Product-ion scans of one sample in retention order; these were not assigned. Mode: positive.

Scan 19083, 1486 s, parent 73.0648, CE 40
{56.050, 58};{73.065, 100}

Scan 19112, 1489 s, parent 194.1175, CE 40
{71.073, 17};{72.081, 100};{123.011, 45};{147.081, 21};{194.117, 6}

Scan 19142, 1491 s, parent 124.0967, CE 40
{60.072, 12};{83.060, 100};{107.060, 16}

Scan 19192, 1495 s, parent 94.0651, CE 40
{52.506, 1};{79.575, 1};{83.594, 1};{94.065, 100}

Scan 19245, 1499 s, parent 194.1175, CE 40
{71.073, 16};{72.081, 100};{123.011, 47};{147.080, 22};{194.117, 5}

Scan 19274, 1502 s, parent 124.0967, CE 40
{60.071, 11};{83.060, 100};{107.060, 18}

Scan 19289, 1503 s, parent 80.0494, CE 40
{50.855, 1};{68.112, 1};{80.049, 100}

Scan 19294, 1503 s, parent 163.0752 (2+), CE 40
{55.054, 7};{57.070, 10};{89.060, 13};{93.070, 4};{101.096, 6};{105.033, 100};{107.070, 4};{145.064, 9};{163.075, 34}

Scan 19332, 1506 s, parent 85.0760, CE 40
{67.054, 42};{68.024, 100};{85.076, 80}

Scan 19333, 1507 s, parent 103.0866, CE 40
{83.039, 100}

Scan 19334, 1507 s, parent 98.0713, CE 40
{81.045, 47};{98.071, 100}

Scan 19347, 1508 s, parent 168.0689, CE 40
{89.060, 12};{107.849, 3};{123.011, 20};{151.097, 6};{168.069, 100}

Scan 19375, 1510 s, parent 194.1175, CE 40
{59.049, 5};{70.065, 5};{71.073, 16};{72.081, 100};{123.011, 44};{147.080, 20};{194.117, 5}

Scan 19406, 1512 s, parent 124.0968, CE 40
{60.071, 9};{83.060, 100};{107.060, 18}

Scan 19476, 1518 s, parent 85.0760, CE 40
{68.024, 63};{85.076, 100}

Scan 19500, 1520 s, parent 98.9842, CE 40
{51.031, 2};{55.018, 4};{56.050, 3};{57.034, 3};{61.994, 3};{71.049, 5};{82.029, 5};{98.984, 100}

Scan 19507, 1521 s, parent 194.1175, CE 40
{59.049, 5};{71.073, 16};{72.081, 100};{123.011, 44};{147.080, 15};{194.117, 5}

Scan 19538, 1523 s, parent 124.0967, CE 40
{60.072, 9};{83.060, 100};{107.060, 15}

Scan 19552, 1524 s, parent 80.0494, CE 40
{75.078, 1};{80.049, 100}

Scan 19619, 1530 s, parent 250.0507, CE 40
{61.933, 5};{69.930, 6};{160.967, 38};{162.099, 17};{232.076, 9};{247.754, 7};{250.051, 100}

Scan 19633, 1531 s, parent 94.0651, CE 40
{51.549, 1};{54.972, 1};{94.065, 100}

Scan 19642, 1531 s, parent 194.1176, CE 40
{59.049, 4};{71.073, 16};{72.081, 100};{123.011, 48};{147.080, 20};{194.117, 5}

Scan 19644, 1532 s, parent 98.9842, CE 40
{55.018, 3};{71.049, 5};{82.029, 4};{98.984, 100}

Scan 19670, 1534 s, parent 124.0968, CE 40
{60.071, 9};{83.060, 100};{107.060, 21}

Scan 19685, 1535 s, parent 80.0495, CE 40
{53.327, 1};{80.049, 100}

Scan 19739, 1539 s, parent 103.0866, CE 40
{72.040, 75};{86.060, 100}

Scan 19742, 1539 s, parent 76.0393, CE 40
{51.485, 70};{55.163, 83};{58.065, 100};{69.186, 78}

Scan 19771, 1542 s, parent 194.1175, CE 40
{71.073, 17};{72.081, 100};{123.011, 42};{147.080, 17}

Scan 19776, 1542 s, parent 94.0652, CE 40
{51.633, 1};{51.865, 1};{72.800, 1};{78.721, 1};{94.065, 100}

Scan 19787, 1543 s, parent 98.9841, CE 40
{71.049, 5};{82.029, 5};{98.984, 100}

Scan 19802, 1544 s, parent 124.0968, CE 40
{60.072, 13};{83.060, 100};{107.060, 21}

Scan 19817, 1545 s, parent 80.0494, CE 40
{68.554, 1};{80.049, 100}

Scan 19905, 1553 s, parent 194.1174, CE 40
{71.073, 18};{72.081, 100};{123.011, 51};{147.080, 19};{194.117, 4}

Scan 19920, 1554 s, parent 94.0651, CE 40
{51.505, 2};{55.208, 1};{88.001, 1};{94.065, 100}

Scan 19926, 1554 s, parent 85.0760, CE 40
{68.024, 27};{85.076, 100}

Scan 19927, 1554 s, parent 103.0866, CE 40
{59.061, 100};{97.125, 68}

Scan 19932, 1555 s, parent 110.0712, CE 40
{82.066, 26};{95.037, 23};{110.072, 100}

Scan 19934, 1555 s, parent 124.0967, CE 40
{60.072, 9};{83.060, 100};{107.060, 21}

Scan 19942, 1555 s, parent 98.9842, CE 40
{55.018, 5};{60.899, 2};{71.049, 3};{82.029, 6};{98.984, 100}

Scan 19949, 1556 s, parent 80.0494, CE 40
{50.492, 1};{64.748, 1};{80.049, 100}

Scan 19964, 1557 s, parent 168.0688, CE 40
{53.039, 3};{89.060, 10};{123.011, 21};{151.097, 6};{168.068, 100}

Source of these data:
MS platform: Thermo Q Exactive HF-X Orbitrap
Run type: pooled QC
Method: data-dependent MS/MS, positive mode
This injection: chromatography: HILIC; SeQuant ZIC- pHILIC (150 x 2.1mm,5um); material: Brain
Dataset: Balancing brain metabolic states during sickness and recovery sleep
